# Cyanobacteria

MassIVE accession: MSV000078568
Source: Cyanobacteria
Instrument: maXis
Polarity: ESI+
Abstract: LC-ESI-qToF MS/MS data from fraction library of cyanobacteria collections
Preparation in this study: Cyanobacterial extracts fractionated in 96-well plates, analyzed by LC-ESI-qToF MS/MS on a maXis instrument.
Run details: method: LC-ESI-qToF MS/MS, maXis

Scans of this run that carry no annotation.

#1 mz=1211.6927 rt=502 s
424.892 440
455.361 509
553.253 1360
554.257 842
681.413 10000
682.423 2944
683.413 2006
684.414 460
830.714 499
1151.270 470

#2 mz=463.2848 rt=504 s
179.144 7969
220.948 6406
243.143 7031
244.971 7500
347.758 7656
393.220 7656
446.182 7969
454.269 8750
461.304 6250
463.289 10000

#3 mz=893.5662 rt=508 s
226.946 1580
313.255 1081
403.183 1122
449.270 2454
450.268 1289
849.565 1122
851.568 1102
889.566 1871
891.546 1060
893.554 10000

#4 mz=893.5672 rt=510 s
298.149 3335
421.274 5033
449.266 3509
450.277 3158
451.267 10000
452.283 3509
849.559 6844
850.573 5382
851.563 3686
891.538 7255

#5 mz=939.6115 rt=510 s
103.072 1544
153.054 2277
173.021 1849
257.230 2317
449.270 6929
589.289 1504
893.550 4512
894.559 3130
895.551 4614
937.580 10000

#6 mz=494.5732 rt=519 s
277.970 6271
288.995 5671
336.862 6715
365.241 7014
425.384 6121
443.258 6865
450.394 6865
451.899 6121
465.408 8357
492.688 10000

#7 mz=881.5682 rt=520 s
119.111 873
275.195 902
289.227 932
429.516 1154
545.546 887
565.602 1139
607.633 10000
608.634 2603
831.919 1317
879.970 902

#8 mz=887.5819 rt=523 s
257.225 1643
259.242 2013
335.077 1290
411.286 1471
427.281 1273
431.277 2218
869.556 6006
870.554 4355
885.558 2030
887.570 10000

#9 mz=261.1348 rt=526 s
107.991 3797
155.089 4535
158.105 3703
185.952 4074
214.978 4259
235.957 4074
253.780 4815
254.100 4444
259.145 4444
259.181 10000

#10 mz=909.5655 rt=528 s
177.104 5726
227.065 10000
319.384 6238
449.493 6325
450.498 6584
481.534 9148
835.964 5899
865.987 7350
866.988 5812
908.016 10000

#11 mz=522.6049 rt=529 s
135.151 8031
289.219 9846
320.946 10000
327.279 7117
406.822 7876
472.888 7420
501.456 7272
502.321 7876
510.905 7117
520.712 7272

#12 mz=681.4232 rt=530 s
261.154 103
435.252 118
467.287 140
527.317 144
603.385 140
604.376 109
621.392 204
622.391 135
663.405 149
681.414 10000

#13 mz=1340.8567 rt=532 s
424.905 518
437.189 427
528.299 445
603.376 427
680.427 445
681.412 10000
682.413 6040
683.419 1407
684.416 490
1340.842 536

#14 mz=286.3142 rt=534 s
100.077 408
116.105 453
143.082 574
163.112 475
233.118 574
244.263 464
255.116 629
269.298 419
284.293 7969
286.310 10000

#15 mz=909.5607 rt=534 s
257.231 3388
437.261 5377
449.269 5215
621.332 3762
835.551 5484
836.545 3549
865.554 10000
866.552 9785
867.544 3388
907.544 6181

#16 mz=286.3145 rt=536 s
91.001 5949
111.148 6075
117.121 6452
130.157 6582
150.180 7342
200.253 6329
220.988 8103
236.153 6836
284.207 10000
284.260 6836

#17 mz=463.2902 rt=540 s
141.158 6667
205.155 10000
226.954 6986
292.699 7461
364.902 6826
433.925 6191
452.907 8411
461.350 8099
461.384 6191
461.487 8730

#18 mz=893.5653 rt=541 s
235.133 4091
257.229 3082
317.204 3636
449.281 3082
532.237 3031
609.257 3636
681.384 3537
889.564 3990
890.564 7776
891.525 10000

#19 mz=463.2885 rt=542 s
59.041 7969
158.965 6611
226.945 6611
231.135 7631
242.287 8308
286.849 8308
415.224 9666
452.289 10000
460.260 6954
461.166 7798

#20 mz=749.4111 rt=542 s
226.952 1214
466.534 963
681.415 10000
682.418 7944
683.422 1676
693.351 1333
709.383 6621
710.382 2546
711.381 2480
712.380 1597

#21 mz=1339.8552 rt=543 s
226.954 378
527.311 308
646.689 301
680.852 329
681.412 10000
681.517 357
682.417 5020
683.423 1686
1132.556 308
1337.328 308

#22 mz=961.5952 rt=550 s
595.557 2169
642.632 1770
685.677 10000
686.679 5486
687.670 2843
915.991 4389
917.000 2369
921.992 2743
923.012 2443
925.028 1646

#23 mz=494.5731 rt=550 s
159.046 5552
227.062 9665
321.289 7440
388.670 5441
431.132 4554
464.007 4554
464.504 10000
473.515 4665
491.508 5331
492.796 5552

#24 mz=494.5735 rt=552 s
166.171 5518
227.008 5633
229.081 5404
288.997 6435
423.446 5056
484.908 5056
486.412 6323
491.407 6783
492.463 5863
492.661 10000

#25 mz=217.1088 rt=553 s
130.122 7092
156.889 3719
157.895 6857
175.114 5928
178.105 4186
215.087 4533
215.127 10000

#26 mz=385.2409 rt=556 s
120.985 462
140.115 572
221.146 371
223.154 482
272.154 381
382.273 402
383.229 572
383.276 1285
383.442 783
385.236 10000

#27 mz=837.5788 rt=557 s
107.085 1263
203.176 1305
226.950 1597
257.228 3486
273.220 1305
275.239 2683
393.281 2422
803.525 1858
821.534 1315
837.567 10000

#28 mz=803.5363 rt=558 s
108.949 1265
214.171 1957
226.950 2194
257.225 10000
258.225 2610
288.920 1008
386.238 1087
532.900 1107
634.872 1067
800.476 1166

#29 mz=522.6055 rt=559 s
228.035 241
370.927 241
455.275 245
470.281 341
479.790 366
490.802 261
502.320 345
520.334 249
520.580 289
522.598 10000

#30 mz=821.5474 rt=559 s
135.112 1537
161.134 1737
176.088 1292
213.168 1715
214.171 1470
226.947 1537
257.226 10000
258.228 4165
275.235 2139
547.304 1693

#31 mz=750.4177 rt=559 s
226.953 1132
386.220 1075
693.363 1344
693.898 979
695.362 1209
709.379 10000
710.382 4875
711.380 3359
712.389 3455
713.389 1362

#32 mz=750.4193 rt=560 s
226.960 1204
269.962 1088
329.235 952
683.462 1146
693.348 1088
709.079 1010
709.385 10000
710.386 6914
711.378 5322
712.386 1456

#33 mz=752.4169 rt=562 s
173.135 892
362.941 988
430.917 1047
479.241 892
709.381 10000
709.642 1163
710.381 5698
711.380 7188
712.389 2441
714.464 911

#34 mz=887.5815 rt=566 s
531.243 4568
532.252 2581
548.245 2284
559.235 4154
591.257 10000
592.266 5756
608.257 3442
609.271 8398
610.271 3353
612.279 2314

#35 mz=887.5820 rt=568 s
226.952 2287
503.247 2034
531.238 3263
559.227 4301
591.259 10000
592.261 4724
608.262 3284
609.269 5722
869.560 2628
870.546 2267

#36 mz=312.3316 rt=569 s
113.985 5108
128.947 4683
165.090 4149
176.899 5320
235.131 4574
236.182 4788
250.898 4574
267.173 4894
279.159 4257
310.313 10000

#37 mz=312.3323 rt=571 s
95.084 6967
106.947 8392
177.111 7502
233.088 7322
240.904 8040
242.922 8571
262.851 7681
270.272 7143
275.893 10000
310.306 8220

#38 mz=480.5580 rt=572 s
164.110 7834
208.115 7834
255.923 9164
267.212 7834
275.312 8167
367.016 9333
402.749 10000
413.020 8497
415.154 8497
478.425 9663

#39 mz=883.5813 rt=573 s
227.006 2637
257.285 2255
503.359 1631
548.369 2134
549.373 2350
559.362 2014
591.396 10000
592.400 2542
608.404 3237
609.409 7124

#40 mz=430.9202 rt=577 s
159.003 1670
194.986 917
227.007 10000
252.940 917
359.043 881
371.302 991
397.340 991
416.903 936
428.329 1193
429.332 1248

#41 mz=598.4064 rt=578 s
159.043 3696
232.253 2479
276.785 2305
331.345 2392
553.708 2218
567.184 4435
577.014 2695
587.741 2436
595.679 10000
596.694 5000

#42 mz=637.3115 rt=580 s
227.062 5722
295.094 3490
363.111 10000
431.125 5332
559.554 7293
560.558 4626
569.588 3333
619.604 5918
620.606 5255
634.768 4822

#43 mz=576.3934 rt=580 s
93.115 4399
210.227 4319
266.094 3440
417.911 3440
428.988 3440
431.126 3601
436.284 3999
565.671 3521
573.632 10000
574.633 6079

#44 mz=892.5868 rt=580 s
363.101 1559
465.530 10000
466.539 6567
550.526 1788
591.560 1289
592.559 3513
610.577 2037
889.010 2639
890.018 2808
891.013 1268

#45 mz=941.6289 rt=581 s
184.213 4433
227.068 10000
271.111 7257
301.224 7257
305.260 4513
363.114 5805
555.543 5241
573.569 4513
905.991 6933
939.095 5159

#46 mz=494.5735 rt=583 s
227.005 5781
288.995 4102
289.112 2312
331.073 2947
363.013 2832
437.329 3236
463.389 2369
491.483 2427
492.417 2716
492.665 10000

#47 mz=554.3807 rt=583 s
144.112 3469
187.139 4285
210.959 3197
276.225 4422
344.879 3742
421.953 3332
477.903 3673
499.405 3604
551.484 10000
552.035 4488

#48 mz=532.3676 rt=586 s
202.102 6060
226.951 10000
395.207 6668
465.090 5960
465.215 8583
492.762 6159
529.318 8080
529.828 6159
530.328 7980
530.395 8888

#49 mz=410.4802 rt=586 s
176.075 7505
214.251 6734
307.239 8076
332.845 9232
341.245 10000
343.890 7308
345.153 6924
407.190 7886
408.227 7505

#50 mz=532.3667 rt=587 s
118.093 4862
329.240 6511
461.085 5138
465.218 5228
521.424 5963
521.871 10000
529.381 9175
530.300 6055
530.380 8991
530.541 5871

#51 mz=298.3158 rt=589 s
133.093 8025
157.099 6479
159.028 7604
184.890 6058
211.984 6760
215.894 6058
252.883 10000
257.257 6620
262.029 7041
279.136 6901

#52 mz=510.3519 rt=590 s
144.077 874
270.308 920
444.862 1273
464.515 1089
492.559 1166
499.865 844
508.339 1519
508.531 1626
508.579 10000
510.348 3987

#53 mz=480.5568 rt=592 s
171.008 7665
228.274 8667
242.285 6501
256.299 10000
280.100 7833
372.164 8331
416.769 5999
440.501 5834
441.789 6669
445.768 8001

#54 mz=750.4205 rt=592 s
193.157 807
226.952 1241
406.955 1091
683.422 912
695.329 956
695.363 1181
709.378 10000
710.378 4963
711.375 5156
712.372 2585

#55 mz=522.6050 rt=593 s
270.314 5160
271.311 3824
320.864 6373
388.848 4461
488.022 3885
488.332 10000
488.382 3950
504.316 4523
520.347 5351
520.575 5609

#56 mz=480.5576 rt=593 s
184.894 7901
226.956 7097
228.266 7582
242.282 7097
254.146 10000
309.061 7420
384.899 8386
401.369 8386
478.249 7420
478.537 9352

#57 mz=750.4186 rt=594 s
271.116 643
507.155 757
624.843 668
694.359 946
709.378 10000
710.376 3657
711.379 5967
712.382 2472
716.477 693
746.838 693

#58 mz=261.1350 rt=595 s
117.845 292
186.887 264
221.119 258
258.277 393
259.080 612
259.113 511
259.154 399
259.208 298
259.284 1151
261.133 10000

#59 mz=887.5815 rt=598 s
531.239 3984
532.238 1900
549.245 2868
559.231 2575
591.258 10000
592.263 4175
593.264 1261
608.262 1864
609.270 7291
610.276 2138

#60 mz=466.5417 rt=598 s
109.101 4443
226.949 6765
242.288 6464
264.943 4443
306.845 5050
386.722 4343
415.257 5454
463.294 8786
463.784 5958
464.307 10000
